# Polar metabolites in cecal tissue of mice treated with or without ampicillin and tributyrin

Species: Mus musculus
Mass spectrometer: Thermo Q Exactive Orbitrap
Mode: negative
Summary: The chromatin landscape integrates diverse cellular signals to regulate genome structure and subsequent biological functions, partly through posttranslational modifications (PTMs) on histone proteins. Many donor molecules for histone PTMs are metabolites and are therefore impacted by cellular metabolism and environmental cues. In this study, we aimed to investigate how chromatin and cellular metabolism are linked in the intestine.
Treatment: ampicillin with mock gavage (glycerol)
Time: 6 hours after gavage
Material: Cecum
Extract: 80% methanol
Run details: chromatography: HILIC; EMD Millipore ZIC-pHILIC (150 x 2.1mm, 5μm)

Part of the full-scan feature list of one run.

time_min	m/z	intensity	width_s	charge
3.00	128.035	3.5e5	25	-
3.00	135.971	1.1e5	27	-
3.00	146.046	9.5e4	18	-
3.00	273.073	8.0e4	85	-
3.00	96.970	7.4e4	65	-
3.00	206.953	5.5e4	9	-
3.00	596.275	6.0e4	9	-
3.00	645.451	5.0e4	69	-
3.03	121.052	1.5e5	18	-
3.03	163.063	9.2e4	5	-
3.03	81.046	7.5e4	29	-
3.03	90.010	7.2e4	18	-
3.03	134.072	7.0e4	14	-
3.03	93.009	5.6e4	16	-
3.03	193.090	5.6e4	16	-
3.03	156.067	5.6e4	23	-
3.04	833.610	1.0e5	67	-
3.04	728.560	9.9e4	116	-
3.04	458.003	5.1e4	13	-
3.06	134.895	2.7e5	42	-
3.06	60.977	1.4e5	13	-
3.06	61.009	1.2e5	5	-
3.06	256.086	9.9e4	38	-
3.06	136.892	7.4e4	43	-
3.07	699.494	1.5e5	116	-
3.07	460.000	5.9e4	13	-
3.09	166.054	2.5e5	114	1
3.09	84.991	7.4e4	49	-
3.12	169.098	1.7e5	36	-
3.12	72.977	1.4e5	5	-
3.15	61.009	1.5e5	7	-
3.15	117.929	6.1e4	110	-
3.15	230.997	5.2e4	23	-
3.16	447.135	1.1e5	25	1
3.18	72.977	1.7e5	14	-
3.18	77.013	1.4e5	41	-
3.21	71.014	7.7e4	14	-
3.21	131.036	6.7e4	11	-
3.24	61.008	1.6e5	5	-
3.24	60.979	1.1e5	7	-
3.24	103.999	5.1e4	60	-
3.24	91.040	4.9e4	52	-
3.25	775.547	8.9e4	69	-
3.28	773.533	1.0e5	80	-
3.31	727.550	8.5e4	110	-
3.34	753.564	6.8e4	109	-
3.36	97.041	1.8e5	20	-
3.36	72.978	1.8e5	22	-
3.36	121.041	1.7e5	52	-
3.36	93.009	6.8e4	7	-
3.36	111.009	6.3e4	25	-
3.36	87.004	5.4e4	16	-
3.37	736.493	1.0e5	69	-
3.37	699.520	5.3e4	63	-
3.39	109.041	4.8e5	13	-
3.39	132.057	3.0e5	11	1
3.39	187.007	2.6e5	16	-
3.39	120.057	2.0e5	29	-
3.39	99.020	1.6e5	25	-
3.39	150.067	1.2e5	13	-
3.39	122.036	1.1e5	31	-
3.39	251.013	7.1e4	16	-
3.39	175.063	5.6e4	16	-
3.40	721.505	9.9e4	65	-
3.40	840.540	8.6e4	71	-
3.42	60.978	1.5e5	7	-
3.42	153.019	9.2e4	16	-
3.43	772.529	1.6e5	81	-
3.43	697.482	1.4e5	116	-
3.46	843.560	1.9e5	63	-
3.46	715.512	1.2e5	63	-
3.46	868.572	1.2e5	71	1
3.46	793.543	1.0e5	81	-
3.46	756.555	7.2e4	78	-
3.48	60.977	1.8e5	13	-
3.48	61.008	9.3e4	9	-
3.49	509.289	1.6e5	27	-
3.49	763.512	1.4e5	69	-
3.49	725.536	1.2e5	69	-
3.49	717.528	7.8e4	72	-
3.49	472.336	5.2e4	27	-
3.51	94.981	1.8e5	377	-
3.52	846.587	4.2e5	112	-
3.52	621.401	2.2e5	31	1
3.52	855.596	1.6e5	72	-
3.52	825.549	6.9e4	110	-
3.52	758.570	5.4e4	72	-
3.52	672.498	5.4e4	71	-
3.54	61.009	1.4e5	11	-
3.55	821.575	4.3e5	112	1
3.55	471.333	1.7e5	27	-
3.55	466.308	9.7e4	110	-
3.55	712.493	5.9e4	63	-
3.55	601.412	5.4e4	34	1
3.57	91.030	2.2e5	5	-
3.58	866.556	9.9e4	85	-
3.58	698.486	8.6e4	110	-
3.58	817.544	7.0e4	71	-
3.58	623.417	5.9e4	34	-
3.60	202.054	1.2e5	13	1
